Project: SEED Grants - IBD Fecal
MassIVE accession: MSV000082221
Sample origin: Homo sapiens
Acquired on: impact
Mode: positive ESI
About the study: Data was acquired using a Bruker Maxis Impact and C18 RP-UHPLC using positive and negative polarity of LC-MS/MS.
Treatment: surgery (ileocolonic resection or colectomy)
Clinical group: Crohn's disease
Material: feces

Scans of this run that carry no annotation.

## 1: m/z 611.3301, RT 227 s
611.3256 999
608.3156 322
608.8184 186
609.3184 114
133.0852 38
609.8216 31
393.2110 25
437.2361 24
586.3111 22
89.0604 21
261.1304 19
305.1565 17
349.1862 17
177.1096 16
331.1741 13

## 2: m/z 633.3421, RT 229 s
633.3384 999
630.3306 366
630.8320 188
631.3311 85
133.0849 60
89.0594 29
631.8326 26
437.2344 26
393.2093 24
217.1069 24
305.1573 23
177.1125 21
349.1906 19
481.2590 19
261.1308 18

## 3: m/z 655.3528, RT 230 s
655.3514 999
652.3406 250
652.8481 204
653.3405 113
133.0864 73
437.2406 47
653.8379 38
305.1555 36
393.2103 36
177.1128 33
481.2637 33
525.2879 32
630.3321 28
89.0589 28
349.1830 25
261.1287 20
569.3120 15
631.3412 15
199.0951 14
137.0571 14
155.0715 14

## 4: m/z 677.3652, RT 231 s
677.3657 999
674.3557 350
674.8560 172
675.3623 123
133.0844 66
349.1843 56
393.2086 50
177.1134 35
675.8536 29
481.2636 27
652.3342 26
525.2872 25
482.2594 22
437.2347 20
261.1319 20
305.1597 19
331.1746 19
87.0421 17
653.3435 16
111.0444 15
663.3330 15

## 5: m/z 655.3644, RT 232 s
652.3427 999
652.8455 676
653.3459 368
133.0848 171
437.2359 107
349.1804 81
525.2879 77
481.2605 77
89.0594 75
653.8460 74
177.1110 68
393.2098 67
305.1571 59
261.1272 50
199.0959 41

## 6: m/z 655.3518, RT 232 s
655.3516 999
652.3401 281
652.8439 181
653.3447 109
133.0866 44
437.2377 43
89.0602 31
481.2622 31
525.2932 30
393.2091 27
653.8456 24
261.1326 22
305.1594 22
349.1855 20
438.2354 12
569.3137 12
111.0442 11
630.8263 11

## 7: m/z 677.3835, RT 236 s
674.3553 999
674.8578 801
133.0847 701
675.3547 339
89.0602 258
177.1109 233
481.2627 177
525.2871 145
287.1499 144
349.1835 135
87.0427 116
155.0708 107
437.2313 104
675.8560 104
113.0590 95
393.2088 83
111.0428 83
283.1794 83
131.0682 79
134.0884 74
331.1745 73
419.2259 71
201.1110 68
261.1319 63
137.0598 60
239.1430 56
91.0484 55
139.0772 52

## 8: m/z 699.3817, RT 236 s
699.3784 999
696.3704 281
696.8723 204
697.3674 112
133.0847 81
177.1116 49
437.2359 41
481.2611 38
349.1861 31
525.2906 30
393.2107 27
261.1284 23
305.1574 21
697.8719 19
89.0574 15
287.1475 14

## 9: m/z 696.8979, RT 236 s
133.0847 999
437.2343 633
89.0575 411
481.2595 402
349.1821 382
177.1139 338
525.2859 325
393.2076 320
305.1559 297
217.1033 208
482.2639 173
463.2507 165
613.3345 163
331.1706 154
173.0756 147
199.0943 145
243.1220 142
261.1269 138
283.1774 131
569.3177 127
265.1351 125
674.3642 115
155.0709 113
87.0433 106

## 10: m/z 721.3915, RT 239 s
721.3895 999
718.3821 212
718.8828 187
133.0860 121
719.3824 94
89.0603 68
393.2100 51
437.2370 51
525.2921 45
349.1854 42
481.2648 35
177.1114 28
305.1577 27
719.8830 26
87.0444 25
134.0893 23
472.2112 20
696.8657 20
144.0731 19
569.3275 19
331.1728 17
622.0232 17
482.2631 16
375.1914 15

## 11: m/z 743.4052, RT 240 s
743.4049 999
180.1004 278
740.8968 249
303.1709 220
740.3990 214
741.3961 79
133.0852 69
317.1122 64
437.2329 50
393.2094 49
481.2636 49
89.0581 44
305.1607 42
349.1807 36
525.2905 35
304.1684 33
741.8999 32
622.0215 29
181.1035 27
124.0743 23
569.3220 20
87.0444 20
261.1314 20
177.1043 19
442.1980 18
287.1479 18

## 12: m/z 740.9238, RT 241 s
180.1010 999
133.0845 686
303.1671 656
89.0601 288
569.3137 215
261.1310 183
393.2058 168
111.0479 155
177.1059 151
349.1821 145
